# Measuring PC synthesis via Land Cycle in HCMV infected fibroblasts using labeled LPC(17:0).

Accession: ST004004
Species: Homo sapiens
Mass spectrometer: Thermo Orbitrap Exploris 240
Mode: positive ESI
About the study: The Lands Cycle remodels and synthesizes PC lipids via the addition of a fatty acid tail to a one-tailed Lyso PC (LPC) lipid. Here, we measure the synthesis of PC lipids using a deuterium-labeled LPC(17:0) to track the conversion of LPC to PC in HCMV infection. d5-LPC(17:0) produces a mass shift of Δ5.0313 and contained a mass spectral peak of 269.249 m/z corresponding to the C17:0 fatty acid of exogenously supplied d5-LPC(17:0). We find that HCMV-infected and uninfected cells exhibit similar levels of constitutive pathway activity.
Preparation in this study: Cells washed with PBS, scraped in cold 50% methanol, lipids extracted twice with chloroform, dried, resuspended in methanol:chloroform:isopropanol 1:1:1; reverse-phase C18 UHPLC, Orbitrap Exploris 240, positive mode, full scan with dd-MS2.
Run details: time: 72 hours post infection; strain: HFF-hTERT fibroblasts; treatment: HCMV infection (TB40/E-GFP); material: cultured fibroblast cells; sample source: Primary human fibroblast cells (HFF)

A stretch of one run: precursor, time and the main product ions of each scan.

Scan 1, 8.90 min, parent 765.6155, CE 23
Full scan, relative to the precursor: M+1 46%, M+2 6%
m/z	102.1277	184.0732	765.6157
rel_int	6	100	24

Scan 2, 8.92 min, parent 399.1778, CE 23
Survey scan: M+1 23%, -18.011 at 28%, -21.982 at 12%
m/z	57.0698	116.1069	127.1118	134.1175	228.9603	380.3530	381.3557	399.1775
rel_int	1	1	1	2	1	1	1	100

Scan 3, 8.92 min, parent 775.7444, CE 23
m/z	184.0732	185.0768
rel_int	100	10

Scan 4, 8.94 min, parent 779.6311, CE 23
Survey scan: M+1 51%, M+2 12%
m/z	184.0733	779.6296
rel_int	100	26

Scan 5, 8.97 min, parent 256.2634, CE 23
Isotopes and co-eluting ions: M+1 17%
m/z	256.2632
rel_int	100

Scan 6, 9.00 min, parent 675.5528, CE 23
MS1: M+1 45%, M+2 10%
m/z	675.5521
rel_int	100

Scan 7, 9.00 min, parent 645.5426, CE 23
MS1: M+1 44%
m/z	645.5415
rel_int	100

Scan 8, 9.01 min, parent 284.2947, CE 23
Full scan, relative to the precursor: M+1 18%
m/z	284.2944
rel_int	100

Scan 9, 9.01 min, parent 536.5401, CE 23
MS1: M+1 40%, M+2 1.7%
m/z	228.9653	536.5396
rel_int	1	100

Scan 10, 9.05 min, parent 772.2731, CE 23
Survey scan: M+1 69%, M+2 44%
m/z	149.0450	184.0733	221.0843	225.0431	239.0948	281.0505	295.1031	299.0615	313.1137	355.0707	369.1217
rel_int	10	100	51	16	49	9	48	16	6	5	46

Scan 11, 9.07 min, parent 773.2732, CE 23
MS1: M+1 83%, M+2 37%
m/z	149.0452	184.0733	185.0767	221.0840	222.0854	225.0432	239.0950	240.0964	295.1036	296.1039	369.1220	370.1210	714.5076
rel_int	4	100	5	16	5	6	14	5	13	8	10	8	4

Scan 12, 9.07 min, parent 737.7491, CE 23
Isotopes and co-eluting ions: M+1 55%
m/z	82.0882	91.0353	141.9505	184.0733	228.9668	260.2985	361.2730	430.2405	624.3968
rel_int	8	8	8	100	16	7	63	8	9

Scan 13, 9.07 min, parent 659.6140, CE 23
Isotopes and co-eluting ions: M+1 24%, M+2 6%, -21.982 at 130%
m/z	89.0597	228.9638	659.6134
rel_int	1	1	100

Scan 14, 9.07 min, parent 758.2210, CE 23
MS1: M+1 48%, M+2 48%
m/z	149.0453	167.0557	184.0734	221.0848	225.0435	239.0954	281.0509	299.0618	341.0179	355.0699	359.0284	415.0369	429.0888	475.0046	503.1075	758.2220
rel_int	10	4	100	12	7	11	34	61	7	35	31	27	48	4	38	5

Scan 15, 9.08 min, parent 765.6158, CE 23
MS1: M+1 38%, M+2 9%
m/z	102.1276	184.0732	765.6152
rel_int	8	100	27

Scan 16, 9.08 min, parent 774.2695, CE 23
m/z	184.0733
rel_int	100

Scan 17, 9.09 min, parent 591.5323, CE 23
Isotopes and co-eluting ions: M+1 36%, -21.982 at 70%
m/z	591.4606	591.5322
rel_int	26	100

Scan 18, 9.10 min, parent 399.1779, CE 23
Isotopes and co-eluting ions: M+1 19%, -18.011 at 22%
m/z	57.0699	81.0699	116.1070	127.1117	134.1174	228.9675	380.3516	381.3555	399.1774
rel_int	1	1	1	1	1	1	1	1	100

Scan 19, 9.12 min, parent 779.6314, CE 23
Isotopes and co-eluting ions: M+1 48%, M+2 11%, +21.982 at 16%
m/z	184.0733	779.6304
rel_int	100	25

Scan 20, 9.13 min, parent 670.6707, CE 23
m/z	88.0768	102.1280	194.8354	230.9832	369.2997	397.3312	425.3632	453.3941	481.4233	509.4565
rel_int	16	35	14	16	27	42	41	63	85	100

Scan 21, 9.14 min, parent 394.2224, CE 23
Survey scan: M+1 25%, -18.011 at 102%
m/z	62.9282	83.9518	125.9127	196.0946	202.0892	204.9139	228.9643	231.8608
rel_int	47	46	41	49	90	52	100	43

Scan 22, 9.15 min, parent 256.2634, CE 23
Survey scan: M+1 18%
m/z	202.0776	256.2632
rel_int	1	100

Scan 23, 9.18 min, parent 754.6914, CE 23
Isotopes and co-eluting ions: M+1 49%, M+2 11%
m/z	102.1278	157.8244	165.9082	184.0737	209.1572	228.9692	259.8121	363.2899	364.2625	365.3040	377.3055	391.3209	392.2942	392.3237	412.0563	553.1212
rel_int	48	8	9	50	8	17	9	62	27	12	25	100	14	11	8	8

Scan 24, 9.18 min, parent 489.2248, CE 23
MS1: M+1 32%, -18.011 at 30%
m/z	61.0601	69.9562	181.1322	200.2012	202.0777	203.0825	203.9462	377.1891	400.9842	433.2526	447.0381	475.2307	489.2258
rel_int	1	1	1	1	6	1	1	2	1	3	1	1	100

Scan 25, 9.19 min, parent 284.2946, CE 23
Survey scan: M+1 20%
m/z	284.2945
rel_int	100

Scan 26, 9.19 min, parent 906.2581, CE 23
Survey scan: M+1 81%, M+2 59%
m/z	149.0447	167.0558	221.0844	225.0428	239.0948	281.0508	295.1028	299.0615	341.0179	355.0698	359.0283	415.0366	429.0885	489.0556	503.1066	837.6802	838.6888
rel_int	6	4	22	10	19	12	10	29	11	100	26	12	95	5	5	5	5

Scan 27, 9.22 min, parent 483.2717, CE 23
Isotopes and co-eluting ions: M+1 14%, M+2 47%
m/z	89.0598	91.9950	107.9147	150.0923	202.0893	228.9595	228.9719	399.1775	467.3592
rel_int	100	47	49	50	100	58	59	81	65

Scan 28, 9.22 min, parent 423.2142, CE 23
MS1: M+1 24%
m/z	67.0255	79.0408	250.7614	423.2138
rel_int	1	1	1	100

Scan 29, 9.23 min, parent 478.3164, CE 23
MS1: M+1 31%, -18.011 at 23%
m/z	70.9269	83.9094	93.8994	202.0894
rel_int	43	52	41	100

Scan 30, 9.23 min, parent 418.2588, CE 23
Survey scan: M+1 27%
m/z	125.0974	128.8723	202.0894	202.9200	228.9686	251.1505	289.1977	305.0543	342.8598	355.0133	394.1097
rel_int	48	45	100	43	72	49	51	47	48	47	46

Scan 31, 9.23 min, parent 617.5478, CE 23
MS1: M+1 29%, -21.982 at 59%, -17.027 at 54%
m/z	78.0081	89.0598	103.9591	228.9628	238.2253	278.2164	295.7964	307.1640	318.3856	591.6803	612.7892	617.5483
rel_int	1	1	1	2	1	1	1	1	1	1	1	100

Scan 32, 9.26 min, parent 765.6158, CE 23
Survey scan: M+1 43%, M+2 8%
m/z	102.1276	184.0732	765.6154
rel_int	9	100	24

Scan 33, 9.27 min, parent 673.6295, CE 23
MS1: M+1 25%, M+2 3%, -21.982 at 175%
m/z	672.6251	673.6284
rel_int	1	100

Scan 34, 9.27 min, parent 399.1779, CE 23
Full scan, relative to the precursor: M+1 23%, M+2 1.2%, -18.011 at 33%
m/z	57.0699	81.0699	116.1069	127.1116	134.1176	156.1458	228.9677	380.3521	381.3539	399.1773
rel_int	1	1	1	1	2	1	1	1	1	100

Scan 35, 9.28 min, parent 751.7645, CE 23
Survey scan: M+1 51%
m/z	88.1120	184.0732	361.2731	362.2773
rel_int	8	100	14	9

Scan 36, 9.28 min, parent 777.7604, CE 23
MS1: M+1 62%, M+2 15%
m/z	85.1012	102.1277	184.0733	185.0771	228.9651	387.2907	592.5381
rel_int	4	46	100	5	5	6	16

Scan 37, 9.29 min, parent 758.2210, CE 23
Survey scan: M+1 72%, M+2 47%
m/z	149.0453	184.0733	221.0848	225.0434	239.0954	281.0504	295.1021	299.0614	341.0186	355.0695	359.0285	415.0359	429.0882	503.1072	672.6255	673.6269	698.6223	740.6750	758.2192
rel_int	10	100	20	9	15	40	5	75	13	37	28	39	44	38	28	9	6	5	5

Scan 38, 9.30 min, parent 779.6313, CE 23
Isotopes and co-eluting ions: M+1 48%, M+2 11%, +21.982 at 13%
m/z	184.0733	779.6302
rel_int	100	24

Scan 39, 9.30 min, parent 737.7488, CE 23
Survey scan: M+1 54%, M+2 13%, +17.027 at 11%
m/z	179.9635	184.0734	288.8661	361.2739	516.7434	592.0481	596.5632	683.8622
rel_int	12	100	11	27	10	10	11	10

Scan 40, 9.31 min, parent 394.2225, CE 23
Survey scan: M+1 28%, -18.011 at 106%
m/z	99.8593	131.0674	144.9610	170.0642	228.9623	271.2886
rel_int	45	39	43	36	100	38

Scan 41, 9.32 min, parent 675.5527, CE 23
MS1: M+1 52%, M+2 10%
m/z	264.2685	675.5519
rel_int	1	100

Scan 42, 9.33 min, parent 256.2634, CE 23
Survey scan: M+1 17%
m/z	256.2632
rel_int	100

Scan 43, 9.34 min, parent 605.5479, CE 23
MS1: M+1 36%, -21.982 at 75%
m/z	228.9650	605.5471
rel_int	1	100

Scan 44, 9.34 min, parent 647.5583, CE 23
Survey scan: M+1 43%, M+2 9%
m/z	647.5588
rel_int	100

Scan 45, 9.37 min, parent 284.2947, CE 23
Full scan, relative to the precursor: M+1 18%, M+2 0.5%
m/z	284.2944
rel_int	100

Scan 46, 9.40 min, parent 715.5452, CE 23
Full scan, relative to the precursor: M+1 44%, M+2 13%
m/z	90.9768	184.0735	198.9988	256.9638	363.2866	381.2885	590.6423	647.5579	657.1926	670.6608	715.5457
rel_int	6	7	4	5	11	5	5	100	5	5	70

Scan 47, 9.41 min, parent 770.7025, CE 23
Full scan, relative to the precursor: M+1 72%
m/z	102.1277	109.9130	140.1234	160.8804	184.0732	215.8869	220.2811	382.3112	393.3265	515.7945	525.5322
rel_int	40	12	11	12	100	13	12	14	14	12	12

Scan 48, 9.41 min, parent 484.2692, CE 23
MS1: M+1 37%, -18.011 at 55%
m/z	89.0598	105.9001	133.0862	150.8286	219.0132	228.9656	229.2163	399.1789	467.3599	484.2750
rel_int	7	4	5	4	4	8	6	4	6	100

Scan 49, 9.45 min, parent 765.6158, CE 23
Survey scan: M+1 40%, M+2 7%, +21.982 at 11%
m/z	102.1277	184.0733	765.6171
rel_int	10	100	24

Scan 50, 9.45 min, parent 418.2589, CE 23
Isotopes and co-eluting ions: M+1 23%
m/z	62.9493	98.9485	323.3098	418.2587
rel_int	64	70	66	100

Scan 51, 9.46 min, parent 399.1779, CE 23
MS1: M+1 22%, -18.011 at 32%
m/z	81.0700	116.1069	134.1175	228.9608	381.3557	399.1776
rel_int	1	1	1	1	1	100

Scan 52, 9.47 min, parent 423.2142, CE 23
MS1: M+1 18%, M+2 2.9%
m/z	76.9516	83.0420	89.0597	207.0366	223.7935	224.2493	228.9695	235.0131	423.2140
rel_int	1	1	1	1	1	1	1	1	100

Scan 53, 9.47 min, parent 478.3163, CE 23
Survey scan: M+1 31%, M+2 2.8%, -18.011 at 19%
m/z	57.7254	60.5828	64.1034	65.0276	66.3115	75.6899	78.3165	88.7991	109.6275	159.6344	176.3952	198.6119	200.0050	210.6480	218.7604	272.4544
rel_int	80	82	86	88	81	76	82	86	90	78	100	82	87	88	91	77

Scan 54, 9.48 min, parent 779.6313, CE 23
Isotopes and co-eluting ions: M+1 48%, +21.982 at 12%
m/z	184.0733	779.6304
rel_int	100	24

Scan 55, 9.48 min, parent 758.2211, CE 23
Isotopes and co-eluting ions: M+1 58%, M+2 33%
m/z	149.0452	167.0554	184.0733	221.0844	225.0433	228.9695	239.0945	281.0509	295.1039	299.0617	299.0819	341.0185	355.0695	359.0288	415.0364	418.0950	429.0888	503.1071	518.5820
rel_int	16	4	97	23	9	5	21	45	6	100	8	19	49	29	44	5	66	48	4

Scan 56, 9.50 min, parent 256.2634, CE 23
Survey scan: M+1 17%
m/z	256.2630
rel_int	100

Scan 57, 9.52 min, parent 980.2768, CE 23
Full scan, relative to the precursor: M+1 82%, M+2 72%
m/z	149.0450	167.0554	221.0844	225.0431	239.0949	281.0508	295.1031	299.0616	341.0173	355.0699	359.0287	369.1216	415.0365	429.0886	489.0560	503.1078
rel_int	13	10	32	16	34	36	14	77	15	96	45	6	35	100	5	42

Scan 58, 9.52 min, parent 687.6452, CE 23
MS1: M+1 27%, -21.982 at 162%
m/z	123.9877	182.1992	214.7956	228.9617	228.9739	354.0709	356.0727	357.0677	358.0693	361.0258	406.9313	430.0894	431.0884	432.0869	433.0836	687.6441
rel_int	1	1	1	1	1	1	1	1	1	1	1	1	2	3	1	100

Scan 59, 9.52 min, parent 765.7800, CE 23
m/z	102.1277	184.0733
rel_int	11	100

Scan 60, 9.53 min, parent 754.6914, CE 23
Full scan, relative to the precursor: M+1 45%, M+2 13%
m/z	84.0498	84.9474	102.1278	105.9549	184.0738	202.0895	223.8052	289.7108	331.1732	363.2903	438.2328	614.7066	754.6927
rel_int	13	13	100	15	63	26	16	13	14	55	15	16	18
